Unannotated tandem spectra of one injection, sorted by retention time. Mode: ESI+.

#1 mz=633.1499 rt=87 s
{227.157 3, 234.060 3, 239.074 3, 284.996 5, 285.995 3, 301.140 5, 352.157 3, 355.054 4, 356.057 6, 357.056 7, 359.019 3, 371.094 4, 373.086 6, 528.233 3, 568.290 3, 633.151 100}

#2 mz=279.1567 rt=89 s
{68.994 2, 77.003 1, 79.019 2, 86.026 12, 103.024 2, 105.039 100, 106.043 10, 112.009 6, 122.068 8, 130.023 3, 148.050 1, 173.084 2, 189.119 3, 190.101 88, 191.105 9, 233.111 9, 277.157 11}

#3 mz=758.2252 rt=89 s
{147.041 17, 149.020 33, 167.033 30, 221.065 27, 225.025 36, 239.078 44, 281.039 38, 299.050 100, 300.050 28, 344.965 19, 355.063 33, 359.020 66, 360.019 18, 415.031 50, 416.033 15, 417.030 14, 429.082 32, 503.103 27}

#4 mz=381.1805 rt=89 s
{86.062 4, 135.053 3, 137.019 4, 148.988 2, 160.053 2, 201.143 3, 216.104 3, 229.968 3, 234.081 3, 250.913 2, 259.091 4, 287.090 11, 290.915 2, 315.083 5, 336.658 2, 339.182 6, 347.112 9, 381.181 100}

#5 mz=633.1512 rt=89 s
{196.098 3, 223.045 3, 284.993 4, 300.044 3, 301.138 16, 355.061 9, 356.055 5, 357.062 4, 360.957 3, 372.099 3, 373.085 3, 541.539 3, 631.164 3, 633.149 100}

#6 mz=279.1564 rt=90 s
{79.020 1, 84.011 1, 84.925 1, 86.026 22, 87.030 1, 103.023 3, 105.039 100, 106.043 5, 112.009 4, 122.068 7, 130.022 4, 148.049 2, 189.116 3, 190.102 78, 191.104 7, 233.112 6, 234.113 2, 277.156 6}

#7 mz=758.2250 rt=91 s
{149.020 26, 167.031 30, 221.067 21, 225.025 27, 239.079 42, 281.039 33, 299.049 100, 300.049 27, 301.047 21, 341.008 20, 355.061 42, 359.020 48, 360.021 18, 415.030 21, 416.031 14, 429.080 27, 431.080 12, 503.104 18}

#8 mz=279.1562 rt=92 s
{79.019 3, 84.926 2, 86.026 15, 91.021 2, 103.022 4, 105.039 100, 106.042 7, 112.012 2, 122.069 10, 130.023 4, 158.055 2, 189.118 3, 190.102 90, 191.104 8, 230.937 2, 233.112 4, 273.022 2, 277.156 8}

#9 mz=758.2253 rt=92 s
{149.020 24, 167.032 27, 221.066 24, 225.023 25, 239.077 38, 281.038 45, 284.996 14, 299.049 100, 300.050 34, 301.048 14, 341.005 19, 355.059 44, 356.063 22, 359.022 59, 360.017 15, 415.032 38, 429.082 25, 503.102 24}

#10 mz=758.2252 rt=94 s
{149.019 17, 167.031 26, 221.068 16, 225.026 27, 239.078 35, 281.038 31, 299.049 100, 300.051 25, 341.009 18, 355.061 32, 356.060 18, 359.020 47, 361.018 13, 415.030 30, 416.028 17, 429.085 24, 430.081 15, 503.103 15}

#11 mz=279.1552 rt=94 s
{86.026 24, 95.055 9, 103.026 7, 105.039 100, 106.044 10, 107.055 7, 112.012 7, 130.020 8, 166.061 7, 190.102 45, 191.107 6, 194.918 7, 207.017 6, 212.930 7, 214.927 6, 225.023 6, 233.114 8, 277.157 11}

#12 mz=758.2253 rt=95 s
{149.019 27, 167.031 24, 225.025 28, 239.076 39, 281.037 28, 282.039 16, 299.050 100, 300.049 26, 301.047 17, 341.007 26, 344.968 16, 355.061 33, 356.060 18, 359.020 46, 360.022 18, 415.029 43, 429.079 33, 503.104 20}

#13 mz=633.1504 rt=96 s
{275.151 3, 299.054 5, 355.065 3, 356.053 4, 357.060 3, 361.014 3, 550.161 3, 622.025 2, 631.173 4, 633.152 100}

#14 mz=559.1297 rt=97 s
{86.062 3, 140.042 2, 168.077 2, 223.047 4, 225.024 3, 225.047 2, 226.032 4, 227.029 2, 229.984 2, 284.034 2, 299.065 2, 300.048 2, 301.042 2, 302.117 2, 306.133 2, 355.058 2, 357.059 4, 559.128 100}

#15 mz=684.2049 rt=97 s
{149.019 19, 167.031 16, 221.068 14, 223.048 18, 225.025 40, 239.079 54, 284.997 20, 299.050 22, 341.010 34, 342.008 15, 355.060 69, 356.062 18, 359.021 100, 360.017 36, 361.013 16, 418.986 15, 429.081 64, 431.077 15}

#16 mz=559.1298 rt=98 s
{136.049 2, 209.012 2, 223.043 3, 225.025 3, 227.024 2, 229.984 4, 233.113 2, 299.050 5, 343.117 2, 355.057 2, 356.061 2, 357.053 4, 359.032 2, 375.148 2, 382.130 2, 519.189 2, 556.274 2, 559.130 100}

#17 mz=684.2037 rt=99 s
{73.011 12, 149.020 13, 167.031 17, 221.067 13, 223.047 15, 225.024 23, 239.079 43, 284.998 23, 299.050 29, 341.005 24, 355.061 72, 356.063 32, 359.019 100, 360.018 35, 361.019 15, 418.987 13, 429.082 58, 430.084 25}

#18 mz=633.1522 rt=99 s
{224.046 3, 285.000 4, 298.155 2, 300.050 4, 355.061 8, 356.060 5, 357.060 5, 358.056 3, 573.142 2, 631.180 5, 633.152 100}

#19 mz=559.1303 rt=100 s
{69.000 1, 90.945 2, 145.039 1, 207.016 2, 223.045 1, 225.049 2, 227.026 2, 283.036 2, 285.038 2, 286.991 2, 301.041 2, 312.916 1, 317.139 2, 349.148 2, 356.060 2, 357.061 7, 453.242 2, 559.129 100}

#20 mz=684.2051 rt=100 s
{149.020 18, 167.031 14, 221.067 30, 223.046 16, 225.025 33, 239.078 46, 284.995 28, 299.051 23, 341.007 48, 355.059 65, 356.058 23, 359.019 100, 360.019 37, 361.023 31, 418.992 16, 429.082 79, 430.084 26, 431.079 16}

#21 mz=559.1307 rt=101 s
{86.062 2, 157.076 2, 223.049 3, 223.098 2, 225.041 4, 227.025 2, 242.000 2, 244.001 2, 274.124 2, 283.042 2, 285.994 2, 296.152 2, 299.045 3, 337.093 2, 357.063 6, 374.865 2, 410.155 2, 559.129 100}

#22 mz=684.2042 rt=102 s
{149.021 14, 167.033 16, 221.067 14, 225.025 20, 239.078 20, 284.999 16, 299.051 25, 341.012 27, 355.060 62, 356.061 12, 357.063 18, 359.019 100, 360.020 26, 361.017 15, 429.082 48, 430.081 14, 431.074 14, 622.026 11}

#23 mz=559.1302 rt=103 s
{150.059 2, 213.102 2, 223.044 4, 225.037 2, 234.115 1, 245.146 4, 299.059 1, 300.045 2, 301.047 3, 317.142 3, 355.062 2, 357.056 2, 358.056 1, 437.147 2, 559.128 100}

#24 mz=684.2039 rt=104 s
{149.020 21, 221.067 37, 225.026 33, 239.078 38, 281.039 18, 284.995 25, 299.048 32, 341.004 46, 355.060 85, 356.058 38, 357.059 16, 359.019 86, 360.019 37, 361.014 21, 418.992 16, 429.082 100, 430.084 46, 431.081 19}

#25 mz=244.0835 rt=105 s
{84.924 9, 88.007 8, 95.053 16, 96.979 14, 98.994 14, 100.976 15, 104.970 10, 110.996 13, 150.981 7, 156.060 78, 157.045 25, 170.078 24, 171.062 100, 172.066 11, 180.063 36, 198.074 20, 202.070 59, 244.084 14}

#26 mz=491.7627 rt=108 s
{140.081 93, 141.083 11, 150.066 100, 151.071 15, 168.079 57, 185.072 18, 224.085 23, 226.138 14, 254.136 14, 295.152 20, 298.165 18, 334.165 57, 335.168 13, 338.697 29, 352.176 15, 380.213 24, 447.255 12, 449.251 18}

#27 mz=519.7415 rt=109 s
{150.066 37, 289.107 9, 299.049 6, 317.138 6, 349.653 9, 351.144 6, 358.660 13, 372.655 6, 381.662 12, 382.163 7, 439.188 6, 461.198 7, 488.721 8, 497.728 14, 498.229 8, 510.737 8, 511.233 10, 519.743 100}

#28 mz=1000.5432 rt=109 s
{168.079 26, 224.085 46, 295.150 14, 334.165 83, 352.177 78, 353.181 23, 401.174 100, 402.178 24, 465.265 97, 466.269 32, 696.377 13, 714.384 39, 715.383 18, 964.518 17, 965.518 19, 982.531 66, 983.536 45, 984.536 16}

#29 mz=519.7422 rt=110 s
{140.080 8, 150.065 31, 151.069 6, 168.078 5, 295.125 4, 358.658 5, 359.153 5, 372.656 8, 381.665 9, 382.165 5, 439.189 5, 461.197 5, 461.701 5, 497.727 9, 498.228 5, 510.736 14, 511.238 8, 519.742 100}

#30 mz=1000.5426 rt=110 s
{168.079 20, 224.085 48, 295.155 11, 334.166 73, 335.168 16, 352.177 83, 353.180 19, 401.174 100, 402.177 26, 465.267 88, 466.267 29, 696.375 12, 714.382 23, 715.387 13, 964.519 24, 965.518 18, 982.531 60, 983.539 35}

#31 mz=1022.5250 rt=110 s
{209.109 1, 352.177 1, 386.200 1, 402.187 1, 519.736 3, 520.240 2, 520.748 1, 929.536 1, 978.505 2, 979.496 2, 1004.516 1, 1005.516 1, 1022.526 100}

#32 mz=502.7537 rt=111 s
{113.041 12, 140.081 77, 150.066 100, 151.068 12, 168.079 46, 185.070 8, 224.085 13, 226.137 10, 295.152 23, 308.147 8, 334.165 31, 335.167 8, 338.695 19, 352.175 16, 380.217 18, 380.716 9, 447.258 8, 493.274 11}

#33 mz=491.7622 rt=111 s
{70.029 16, 113.041 11, 140.081 85, 150.066 100, 151.068 15, 168.079 46, 185.070 11, 224.086 15, 226.138 16, 254.134 13, 295.151 23, 298.162 14, 334.166 38, 335.167 13, 338.694 13, 352.178 16, 380.215 13, 449.246 10}

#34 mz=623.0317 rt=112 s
{289.930 4, 331.944 8, 351.951 5, 393.964 18, 413.970 10, 415.966 9, 455.982 14, 457.978 5, 475.989 15, 477.984 30, 540.004 79, 541.007 7, 558.017 25, 623.032 100}

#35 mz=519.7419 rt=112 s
{150.066 36, 151.070 4, 168.079 5, 289.105 6, 299.050 4, 317.134 3, 358.659 9, 359.160 5, 372.657 5, 373.154 4, 381.663 7, 382.165 5, 461.200 4, 497.731 11, 498.228 7, 510.738 12, 511.232 7, 519.741 100}

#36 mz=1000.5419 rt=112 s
{140.082 15, 168.079 26, 224.086 34, 334.166 75, 335.169 16, 352.177 72, 353.180 14, 401.174 100, 402.176 26, 465.266 86, 466.266 23, 514.265 14, 714.384 24, 715.387 13, 964.521 20, 965.525 14, 982.531 58, 983.533 28}

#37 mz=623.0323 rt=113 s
{269.923 4, 289.931 6, 331.943 8, 351.950 6, 393.963 17, 413.971 12, 415.967 10, 455.983 16, 457.979 5, 475.990 17, 477.985 28, 540.003 80, 541.007 9, 558.014 29, 623.032 100}

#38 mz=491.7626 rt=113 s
{70.029 9, 113.040 9, 140.081 67, 141.085 9, 150.067 100, 151.069 16, 168.079 36, 224.083 14, 226.137 12, 295.152 16, 298.163 12, 334.165 40, 335.168 13, 338.696 12, 380.215 17, 380.715 10, 447.253 10, 449.251 10}

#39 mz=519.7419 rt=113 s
{140.081 10, 150.067 50, 243.999 8, 271.996 9, 273.000 7, 308.132 7, 317.141 9, 358.661 12, 359.159 11, 372.658 9, 381.663 11, 382.166 7, 461.202 9, 488.729 7, 497.728 12, 510.736 21, 511.235 9, 519.741 100}

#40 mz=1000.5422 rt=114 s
{150.067 12, 168.080 39, 224.085 44, 295.154 17, 334.166 65, 352.178 70, 353.178 14, 401.175 91, 402.179 21, 447.255 14, 465.266 100, 466.268 35, 714.386 30, 715.382 14, 964.519 20, 965.524 16, 982.532 60, 983.535 34}

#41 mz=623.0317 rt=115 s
{289.930 6, 331.944 9, 351.950 7, 353.944 4, 393.963 19, 413.970 13, 415.966 11, 455.983 16, 457.979 5, 475.989 18, 477.986 34, 478.981 4, 540.004 83, 541.006 9, 558.015 25, 623.032 100}

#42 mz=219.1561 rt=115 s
{105.039 8, 119.056 18, 121.073 16, 133.074 27, 135.090 5, 145.075 10, 147.054 5, 147.092 8, 161.072 10, 161.108 20, 173.074 6, 175.127 6, 185.110 5, 187.091 7, 188.099 8, 203.123 100, 204.127 10, 219.156 89}

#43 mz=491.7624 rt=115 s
{70.028 21, 113.041 23, 140.081 58, 150.066 100, 168.078 79, 209.105 10, 224.085 34, 226.139 12, 254.135 10, 261.114 10, 269.145 10, 295.152 32, 334.164 33, 338.694 34, 352.177 13, 380.220 13, 401.172 14, 451.245 10}

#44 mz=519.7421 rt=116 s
{150.067 38, 214.971 14, 243.999 29, 245.003 14, 271.997 41, 273.000 11, 281.039 10, 299.990 14, 300.996 12, 358.661 14, 381.664 12, 382.162 10, 404.101 10, 461.703 9, 497.726 11, 510.736 23, 511.233 10, 519.741 100}

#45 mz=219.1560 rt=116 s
{105.039 13, 107.055 7, 119.056 21, 121.072 20, 133.074 25, 145.075 12, 147.055 6, 147.091 8, 161.072 11, 161.109 19, 170.086 7, 173.073 8, 175.125 9, 187.091 11, 188.098 10, 203.123 100, 204.127 12, 219.156 75}

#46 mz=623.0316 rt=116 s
{289.931 5, 331.943 9, 351.951 6, 353.947 4, 393.963 19, 413.969 10, 415.966 12, 455.982 16, 457.979 4, 475.989 18, 477.985 30, 478.984 5, 540.004 81, 541.005 9, 558.015 24, 623.032 100}

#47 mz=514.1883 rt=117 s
{212.971 18, 213.977 3, 214.970 21, 219.153 3, 242.001 100, 243.005 10, 243.999 78, 245.001 8, 251.985 3, 269.997 69, 271.001 8, 271.995 63, 272.998 6, 297.996 11, 299.993 13, 401.102 11, 402.106 6, 403.101 9}

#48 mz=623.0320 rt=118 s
{289.930 4, 331.943 7, 351.950 6, 393.963 15, 413.970 9, 415.965 10, 455.982 14, 475.989 14, 477.985 28, 540.004 76, 541.005 9, 558.015 24, 623.032 100}

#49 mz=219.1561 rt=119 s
{91.021 6, 105.039 13, 107.055 9, 119.057 23, 121.072 15, 133.074 25, 145.076 14, 147.091 7, 161.072 12, 161.108 19, 170.086 6, 173.073 9, 175.126 9, 187.092 10, 188.099 7, 203.123 100, 204.127 15, 219.156 75}

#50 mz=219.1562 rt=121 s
{91.021 7, 105.040 11, 117.040 6, 119.057 25, 121.073 25, 131.058 6, 133.074 15, 145.076 17, 146.080 6, 161.073 8, 161.108 21, 173.072 10, 175.126 8, 187.091 10, 188.098 11, 203.123 86, 204.128 9, 219.156 100}

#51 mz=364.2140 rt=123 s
{83.015 2, 86.026 3, 86.063 15, 95.052 2, 105.039 42, 106.042 6, 122.069 26, 130.022 2, 132.073 13, 141.038 2, 145.075 2, 148.993 2, 189.115 5, 190.102 100, 191.104 8, 207.016 2, 233.111 30, 234.114 2}

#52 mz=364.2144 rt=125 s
{86.027 6, 86.063 10, 91.020 3, 105.040 40, 106.045 4, 122.068 28, 131.051 3, 132.075 16, 149.027 2, 185.067 2, 189.120 4, 190.102 100, 191.107 6, 233.111 36, 273.090 3, 285.023 2}

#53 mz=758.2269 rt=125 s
{149.020 17, 167.033 24, 225.027 20, 239.078 44, 281.036 40, 299.049 100, 300.050 25, 341.007 22, 355.061 46, 356.059 18, 359.019 62, 360.018 19, 361.014 13, 415.031 34, 429.082 29, 430.080 13, 503.107 18, 504.103 13}

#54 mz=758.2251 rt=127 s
{147.039 14, 149.018 28, 167.033 26, 225.025 28, 239.077 32, 281.037 42, 299.050 100, 300.050 23, 341.008 24, 344.967 15, 355.061 44, 359.020 58, 360.020 21, 361.016 17, 415.030 46, 416.031 16, 429.083 29, 503.106 21}

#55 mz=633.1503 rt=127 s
{70.028 2, 120.051 2, 190.097 2, 223.045 4, 223.094 3, 227.782 2, 283.096 3, 299.052 3, 301.042 3, 355.064 3, 356.061 3, 357.057 5, 360.019 3, 547.456 2, 622.037 5, 629.455 2, 631.168 2, 633.149 100}

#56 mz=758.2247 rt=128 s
{147.040 17, 149.019 20, 167.032 22, 221.065 16, 225.023 23, 239.079 28, 281.038 34, 299.050 100, 300.051 23, 301.048 18, 341.009 22, 355.061 30, 356.058 18, 359.018 59, 360.019 17, 415.029 33, 429.083 28, 503.102 18}

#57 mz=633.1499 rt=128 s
{86.062 3, 90.023 2, 223.053 3, 225.024 4, 262.110 2, 286.992 3, 299.114 2, 355.062 3, 357.059 4, 360.018 2, 373.088 3, 611.426 3, 622.012 3, 633.150 100}

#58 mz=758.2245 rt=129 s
{147.040 17, 149.020 28, 167.032 28, 221.065 17, 225.024 21, 239.077 47, 281.037 35, 299.050 100, 300.052 37, 341.006 18, 344.969 16, 355.062 48, 356.061 18, 359.020 54, 360.019 24, 415.031 34, 429.085 22, 503.102 29}

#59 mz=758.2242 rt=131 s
{149.019 29, 167.032 24, 221.065 14, 225.024 30, 239.078 38, 281.036 30, 299.049 100, 300.049 26, 301.045 13, 341.007 16, 344.966 14, 355.060 31, 356.059 13, 359.019 44, 360.018 14, 415.030 43, 429.081 30, 430.084 12}

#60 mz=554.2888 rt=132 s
{112.046 19, 140.046 33, 150.067 22, 223.045 67, 224.043 13, 225.027 14, 284.996 13, 299.049 35, 300.052 14, 306.133 51, 307.141 15, 355.060 100, 356.061 38, 357.059 22, 371.095 16, 373.083 15, 380.172 17, 552.299 15}

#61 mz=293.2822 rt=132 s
{67.017 1, 72.044 9, 79.019 2, 81.035 16, 93.035 2, 95.053 40, 96.056 3, 107.055 2, 109.070 9, 121.073 2, 123.089 2, 135.090 4, 137.106 100, 138.109 10, 149.108 3, 205.173 1, 276.257 1, 293.280 5}

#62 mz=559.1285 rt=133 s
{86.060 3, 112.049 3, 129.073 3, 150.066 5, 198.052 2, 203.123 3, 224.044 2, 285.005 3, 286.996 3, 299.064 3, 300.047 3, 301.046 3, 356.064 4, 358.059 3, 380.170 2, 519.238 2, 522.280 3, 559.130 100}

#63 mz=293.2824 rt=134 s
{72.045 8, 79.019 1, 81.035 16, 93.037 2, 95.053 42, 96.057 3, 107.054 1, 109.071 8, 121.072 1, 123.089 1, 135.090 2, 137.106 100, 138.109 9, 149.107 3, 293.284 2}

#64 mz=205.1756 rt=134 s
{67.017 13, 79.019 22, 81.035 41, 91.021 29, 93.038 72, 95.053 100, 105.039 28, 107.055 91, 108.059 7, 109.071 39, 119.056 9, 121.073 55, 123.089 31, 135.090 49, 147.091 8, 149.108 57, 163.124 13, 205.176 8}

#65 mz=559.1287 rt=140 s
{136.050 2, 158.974 3, 168.081 2, 190.098 2, 223.044 2, 236.132 2, 285.994 2, 299.065 2, 300.057 2, 301.083 2, 317.140 3, 355.055 3, 357.043 2, 358.060 3, 359.064 2, 390.880 3, 557.288 2, 559.130 100}

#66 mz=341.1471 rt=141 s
{81.035 4, 130.973 4, 141.026 14, 183.040 4, 190.103 6, 219.002 4, 223.077 52, 241.087 80, 242.093 6, 341.146 100}

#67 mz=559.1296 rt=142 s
{159.052 2, 190.103 3, 223.045 2, 224.050 2, 225.040 4, 226.026 3, 229.052 2, 269.126 3, 281.021 2, 286.000 2, 286.995 3, 301.041 4, 301.126 2, 357.058 5, 358.062 2, 431.203 2, 557.293 41, 559.130 100}

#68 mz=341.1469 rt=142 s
{105.039 8, 125.045 3, 139.090 3, 141.028 7, 162.026 3, 175.005 3, 177.039 3, 190.102 10, 194.132 3, 223.077 42, 225.187 3, 238.017 7, 241.087 100, 242.092 18, 251.027 3, 325.123 3, 331.213 3, 341.146 80}

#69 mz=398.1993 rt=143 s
{86.026 4, 103.022 5, 105.039 39, 115.931 8, 120.052 63, 121.054 10, 122.068 33, 123.070 3, 130.024 3, 131.022 6, 133.940 3, 149.036 3, 166.062 42, 190.101 100, 191.105 10, 233.112 42, 240.180 3, 293.078 3}

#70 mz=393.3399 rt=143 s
{72.045 22, 84.046 100, 95.053 8, 101.075 8, 105.039 5, 112.081 40, 119.054 5, 120.052 9, 173.108 5, 175.129 5, 177.143 12, 207.082 7, 316.252 11, 344.287 29, 359.332 12, 361.313 45, 362.313 6, 393.339 18}

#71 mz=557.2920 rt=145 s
{73.011 1, 121.036 1, 223.045 2, 225.026 2, 281.040 1, 284.996 1, 299.051 1, 300.048 1, 355.060 2, 356.064 1, 357.061 1, 371.115 1, 557.291 100}

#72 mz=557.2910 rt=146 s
{120.051 1, 223.046 3, 224.045 1, 225.026 2, 266.988 2, 281.038 2, 284.995 2, 286.005 1, 299.048 4, 300.050 1, 301.046 1, 355.065 4, 356.061 3, 357.057 2, 404.918 1, 451.696 1, 527.220 1, 557.292 100}

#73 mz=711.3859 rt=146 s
{229.113 2, 229.986 1, 255.092 2, 461.248 23, 462.250 7, 463.278 2, 479.251 2, 505.236 6, 506.236 1, 622.024 2, 667.306 1, 708.174 4, 709.173 9, 711.387 100}

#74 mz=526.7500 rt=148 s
{150.066 40, 151.070 5, 190.101 6, 289.105 5, 317.139 5, 358.659 7, 372.658 6, 381.665 11, 382.165 5, 461.200 5, 470.207 4, 476.252 5, 495.730 5, 504.733 9, 505.234 6, 517.743 14, 518.243 10, 526.749 100}

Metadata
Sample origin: Rivulariaceae (cyanobacteria)
Acquired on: maXis
Preparation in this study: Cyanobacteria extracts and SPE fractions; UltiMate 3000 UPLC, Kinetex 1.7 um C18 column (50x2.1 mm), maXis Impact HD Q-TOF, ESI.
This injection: method: C18 reversed phase LC-MS/MS, maXis Q-TOF, ESI
Title: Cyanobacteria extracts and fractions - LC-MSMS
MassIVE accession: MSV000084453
